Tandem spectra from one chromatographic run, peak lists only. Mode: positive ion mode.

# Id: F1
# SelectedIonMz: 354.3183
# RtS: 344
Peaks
m/z 332.3105 abundance 100
m/z 354.3176 abundance 95
m/z 267.0747 abundance 94
m/z 337.3208 abundance 94
m/z 219.1871 abundance 80
m/z 242.2335 abundance 68
m/z 284.1034 abundance 64
m/z 308.9709 abundance 62
m/z 168.0133 abundance 60
m/z 285.1129 abundance 60
m/z 99.0599 abundance 58
m/z 127.0930 abundance 58
m/z 320.0417 abundance 58
m/z 331.2229 abundance 57
//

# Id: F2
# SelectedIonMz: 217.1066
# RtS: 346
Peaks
m/z 217.1059 abundance 100
m/z 199.1739 abundance 22
m/z 108.0927 abundance 21
m/z 121.0982 abundance 20
m/z 198.0336 abundance 20
m/z 187.9994 abundance 20
m/z 154.1023 abundance 19
m/z 137.9676 abundance 17
m/z 212.9946 abundance 17
m/z 158.9627 abundance 16
m/z 135.9642 abundance 15
m/z 159.0379 abundance 13
m/z 173.0774 abundance 12
m/z 174.9868 abundance 12
//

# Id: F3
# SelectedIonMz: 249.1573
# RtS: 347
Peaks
m/z 124.0875 abundance 100
m/z 136.0736 abundance 41
m/z 137.0816 abundance 41
m/z 131.0847 abundance 40
m/z 214.0375 abundance 40
m/z 172.0248 abundance 37
m/z 210.1662 abundance 20
m/z 133.1299 abundance 5
//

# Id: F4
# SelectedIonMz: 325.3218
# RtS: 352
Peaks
m/z 325.3240 abundance 100
m/z 210.8994 abundance 20
m/z 113.0791 abundance 19
m/z 307.9838 abundance 19
m/z 251.1745 abundance 19
m/z 300.0765 abundance 19
m/z 207.9101 abundance 18
m/z 137.9958 abundance 17
m/z 243.0985 abundance 15
m/z 250.1924 abundance 15
m/z 135.1172 abundance 14
m/z 143.1201 abundance 14
m/z 249.2593 abundance 13
m/z 282.3077 abundance 13
//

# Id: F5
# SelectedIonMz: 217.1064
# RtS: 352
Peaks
m/z 217.1052 abundance 100
m/z 135.9699 abundance 18
m/z 175.0844 abundance 18
m/z 201.1206 abundance 15
m/z 194.9487 abundance 13
m/z 106.0356 abundance 12
m/z 158.1593 abundance 12
m/z 174.9949 abundance 12
m/z 171.1527 abundance 11
m/z 155.0394 abundance 9
m/z 171.9886 abundance 9
m/z 135.9227 abundance 6
m/z 121.1640 abundance 1
m/z 152.9275 abundance 1
//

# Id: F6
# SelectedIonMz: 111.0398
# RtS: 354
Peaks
m/z 87.0047 abundance 100
m/z 109.0334 abundance 100
m/z 79.0160 abundance 89
m/z 97.0291 abundance 86
m/z 99.0108 abundance 76
m/z 88.0216 abundance 42
m/z 111.0398 abundance 23
//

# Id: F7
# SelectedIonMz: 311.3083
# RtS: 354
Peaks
m/z 311.3098 abundance 100
m/z 178.0168 abundance 23
m/z 259.0850 abundance 22
m/z 253.1099 abundance 21
m/z 154.9405 abundance 20
m/z 136.0085 abundance 18
m/z 213.1953 abundance 17
m/z 251.0896 abundance 17
m/z 290.0907 abundance 17
m/z 294.2811 abundance 17
m/z 162.9788 abundance 16
m/z 266.0500 abundance 15
m/z 198.0731 abundance 15
m/z 277.9288 abundance 14
//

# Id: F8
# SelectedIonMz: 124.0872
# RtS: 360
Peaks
m/z 124.0879 abundance 100
m/z 91.0275 abundance 13
m/z 102.0666 abundance 10
//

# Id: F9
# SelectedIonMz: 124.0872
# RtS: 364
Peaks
m/z 124.0860 abundance 100
m/z 91.0285 abundance 20
m/z 92.0432 abundance 10
m/z 83.0732 abundance 10
m/z 82.0210 abundance 10
m/z 100.0280 abundance 8
m/z 99.0897 abundance 1
//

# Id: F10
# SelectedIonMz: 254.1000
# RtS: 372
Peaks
m/z 172.0965 abundance 100
m/z 254.1019 abundance 94
m/z 141.0477 abundance 75
m/z 112.1141 abundance 62
m/z 166.9404 abundance 61
m/z 145.0712 abundance 57
m/z 210.9554 abundance 51
m/z 196.0369 abundance 47
m/z 214.1293 abundance 46
m/z 196.0814 abundance 41
m/z 236.9271 abundance 41
m/z 239.1481 abundance 34
m/z 125.0254 abundance 31
m/z 136.8806 abundance 31
//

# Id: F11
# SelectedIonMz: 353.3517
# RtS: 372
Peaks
m/z 353.3480 abundance 100
m/z 322.2814 abundance 21
m/z 143.1135 abundance 20
m/z 335.3204 abundance 20
m/z 331.3029 abundance 19
m/z 331.2046 abundance 19
m/z 83.0836 abundance 18
m/z 190.0071 abundance 18
m/z 226.0263 abundance 18
m/z 320.2608 abundance 18
m/z 319.1979 abundance 17
m/z 341.9902 abundance 17
m/z 234.1231 abundance 16
m/z 344.7053 abundance 16
//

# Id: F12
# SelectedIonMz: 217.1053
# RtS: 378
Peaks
m/z 217.1037 abundance 100
m/z 187.1116 abundance 24
m/z 203.1356 abundance 19
m/z 158.0773 abundance 18
m/z 80.9540 abundance 16
m/z 169.1580 abundance 15
m/z 196.1216 abundance 13
m/z 149.1255 abundance 12
m/z 153.1511 abundance 11
m/z 163.9647 abundance 2
//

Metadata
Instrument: maXis
Run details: method: C18 reversed-phase, positive mode, maXis; run type: blank
Data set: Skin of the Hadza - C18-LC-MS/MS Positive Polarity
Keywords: food, honey, plants, environment
Repository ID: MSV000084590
